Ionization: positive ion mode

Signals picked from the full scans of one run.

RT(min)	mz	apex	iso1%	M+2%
16.90	685.640	2.7e1	-	-
16.90	519.456	2.3e1	-	-
16.90	713.658	2.2e1	-	-
16.90	694.481	1.2e1	-	-
16.91	637.619	5.6e1	-	-
16.91	657.597	3.3e1	-	-
16.91	341.264	1.8e1	-	-
16.91	756.732	1.7e1	-	-
16.92	607.594	6.7e1	-	-
16.92	591.562	6.0e1	-	-
16.92	838.806	2.6e1	-	-
16.92	711.649	1.7e1	-	-
16.92	1006.748	1.3e1	-	-
16.93	562.528	7.2e1	-	-
16.93	510.499	5.4e1	-	-
16.93	546.496	5.2e1	-	-
16.93	601.536	4.4e1	-	-
16.93	684.637	3.6e1	-	-
16.93	509.477	3.0e1	-	-
16.93	385.287	2.0e1	-	-
16.93	763.523	1.5e1	-	-
16.94	629.555	4.5e1	-	-
16.94	639.646	3.4e1	-	-
16.94	541.558	3.3e1	-	-
16.94	129.987	3.2e1	-	-
16.94	699.643	2.8e1	-	-
16.94	703.669	2.8e1	-	-
16.94	513.514	2.4e1	-	-
16.94	485.361	2.1e1	-	-
16.94	483.466	1.8e1	-	-
16.94	709.745	1.8e1	-	-
16.94	136.021	1.4e1	-	-
16.95	614.553	5.0e1	-	-
16.95	567.562	5.0e1	-	-
16.95	469.919	3.5e1	-	-
16.95	498.495	3.1e1	-	-
16.95	143.068	2.6e1	-	-
16.95	497.474	2.0e1	-	-
16.95	217.107	1.2e1	-	-
16.95	595.587	6.7e1	-	-
16.95	602.553	6.7e1	-	-
16.95	605.563	6.5e1	-	-
16.95	607.582	6.5e1	-	-
16.95	362.927	5.8e1	-	-
16.95	581.578	5.6e1	-	-
16.95	583.584	5.2e1	-	-
16.95	575.525	4.8e1	-	-
16.95	634.869	4.7e1	-	-
16.95	613.534	3.3e1	-	-
16.95	682.624	3.2e1	-	-
16.95	640.554	3.0e1	-	-
16.95	447.896	1.9e1	-	-
16.95	326.873	1.6e1	-	-
16.95	727.688	1.4e1	-	-
16.96	581.563	5.8e1	-	-
16.96	553.545	4.8e1	-	-
16.96	728.706	3.6e1	-	-
16.96	601.528	3.6e1	-	-
16.96	605.902	1.9e1	-	-
16.97	563.524	5.4e1	-	-
16.97	589.528	5.2e1	-	-
16.97	520.477	4.4e1	-	-
16.97	659.616	3.7e1	-	-
16.97	671.614	3.2e1	-	-
16.97	716.681	3.2e1	-	-
16.97	170.098	1.5e1	-	-
16.98	414.268	4.0e1	-	-
16.99	570.594	3.1e1	-	-
16.99	1025.526	3.0e1	-	-
16.99	514.533	2.6e1	-	-
16.99	701.668	2.3e1	-	-
16.99	486.488	1.8e1	-	-
16.99	746.734	1.5e1	-	-
17.00	627.550	4.2e1	-	-
17.00	535.483	3.2e1	-	-
17.00	571.580	1.6e1	-	-
17.01	1163.521	5.1e1	-	-
17.02	251.180	7.1e1	-	-
17.02	240.229	4.5e1	-	-
17.02	686.420	3.6e1	-	-
17.02	376.320	3.3e1	-	-
17.02	1128.475	2.1e1	-	-
17.03	392.310	3.6e1	-	-
17.03	699.668	3.1e1	-	-
17.03	575.408	2.6e1	-	-
17.03	1045.544	2.0e1	-	-
17.04	612.512	3.4e1	-	-
17.05	624.627	7.6e1	-	-
17.05	587.518	4.2e1	-	-
17.05	1134.544	2.6e1	-	-
17.06	577.543	6.1e1	-	-
17.06	593.561	5.8e1	-	-
17.06	532.476	5.1e1	-	-
17.06	586.522	4.8e1	-	-
17.06	1067.543	3.8e1	-	-
17.06	1044.528	3.5e1	-	-
17.06	641.562	3.5e1	-	-
17.06	915.447	7.0e1	55	-
17.06	523.500	3.9e1	-	-
17.06	556.567	3.7e1	-	-
17.06	967.498	3.5e1	-	-
17.06	995.500	3.3e1	-	-
17.06	544.479	3.0e1	-	-
17.06	519.465	2.7e1	-	-
17.06	910.475	2.4e1	-	-
17.07	638.642	7.6e1	-	-
17.07	642.596	6.9e1	-	-
17.07	591.552	6.8e1	-	-
17.07	690.674	6.8e1	52	-
17.07	688.667	6.3e1	-	-
17.07	702.667	6.1e1	-	-
17.07	1001.485	6.0e1	-	-
17.07	706.697	5.8e1	-	-
17.07	563.516	5.5e1	-	-
17.07	537.513	5.1e1	-	-
17.07	651.650	5.1e1	-	-
17.07	539.526	5.0e1	-	-
17.07	1066.555	4.9e1	-	-
17.07	629.573	4.4e1	-	-
17.07	520.468	4.2e1	-	-
17.07	1231.494	3.8e1	-	-
17.07	827.393	2.7e1	-	-
17.07	500.511	2.5e1	-	-
17.07	414.262	2.2e1	-	-
17.07	490.437	2.0e1	-	-
17.08	115.084	7.4e1	-	-
17.08	651.634	5.2e1	-	-
17.08	575.523	5.1e1	-	-
17.08	496.478	4.1e1	-	-
17.08	411.338	3.9e1	-	-
17.08	561.512	3.5e1	-	-
17.08	937.480	3.1e1	-	-
17.08	927.475	2.7e1	-	-
17.08	103.954	2.1e1	-	-
17.08	313.234	2.0e1	-	-
17.08	949.486	1.9e1	-	-
17.09	534.493	6.5e1	-	-
17.09	663.650	5.7e1	-	-
17.09	700.662	5.7e1	-	-
17.09	694.692	5.5e1	-	-
17.09	686.656	5.3e1	-	-
17.09	569.577	4.5e1	-	-
17.09	362.925	4.4e1	-	-
17.09	887.454	4.3e1	-	-
17.09	754.697	2.4e1	-	-
17.09	922.454	2.2e1	-	-
17.09	507.464	2.1e1	-	-
17.09	478.440	2.0e1	-	-
17.10	540.542	6.7e1	54	51
17.10	623.616	6.5e1	-	-
17.10	615.543	6.3e1	-	-
17.10	921.431	5.4e1	-	-
17.10	679.670	5.0e1	-	-
17.10	684.629	5.0e1	-	-
17.10	520.480	4.5e1	-	-
17.10	146.981	3.7e1	-	-
17.10	443.325	3.6e1	-	-
17.10	399.299	2.7e1	-	-
17.11	635.620	7.4e1	-	-
17.11	522.496	6.7e1	-	-
17.11	597.599	5.7e1	-	-
17.11	645.592	5.5e1	-	-
17.11	629.564	4.8e1	-	-
17.11	498.890	4.7e1	-	-
17.11	401.931	2.4e1	-	-
17.12	560.508	7.5e1	-	-
17.12	532.470	5.2e1	-	-
17.12	539.519	4.6e1	-	-
17.12	689.641	4.5e1	-	-
17.12	895.482	4.3e1	-	-
17.12	544.472	3.4e1	-	-
17.12	667.686	3.1e1	-	-
17.12	393.293	3.1e1	-	-
17.12	637.621	6.9e1	-	-
17.12	567.563	5.4e1	-	-
17.12	575.400	2.9e1	-	-
17.13	673.624	5.4e1	-	-
17.13	627.558	5.0e1	-	-
17.13	701.652	3.6e1	-	-
17.13	598.620	3.4e1	-	-
17.13	766.727	2.1e1	-	-
17.13	385.280	2.1e1	-	-
17.14	614.547	7.1e1	-	-
17.14	510.489	6.3e1	-	-
17.15	642.585	6.5e1	-	-
17.15	656.601	6.4e1	-	-
17.15	680.686	5.2e1	-	-
17.15	496.474	5.1e1	-	-
17.15	718.702	5.0e1	-	-
17.15	512.516	4.8e1	-	-
17.15	726.677	4.0e1	-	-
17.15	793.580	3.6e1	-	-
17.15	693.705	3.2e1	-	-
17.15	464.412	2.7e1	-	-
17.15	495.467	2.3e1	-	-
17.16	663.640	5.5e1	-	-
17.16	643.577	5.3e1	-	-
17.16	589.539	5.2e1	-	-
17.16	601.536	4.5e1	-	-
17.16	487.354	4.4e1	-	-
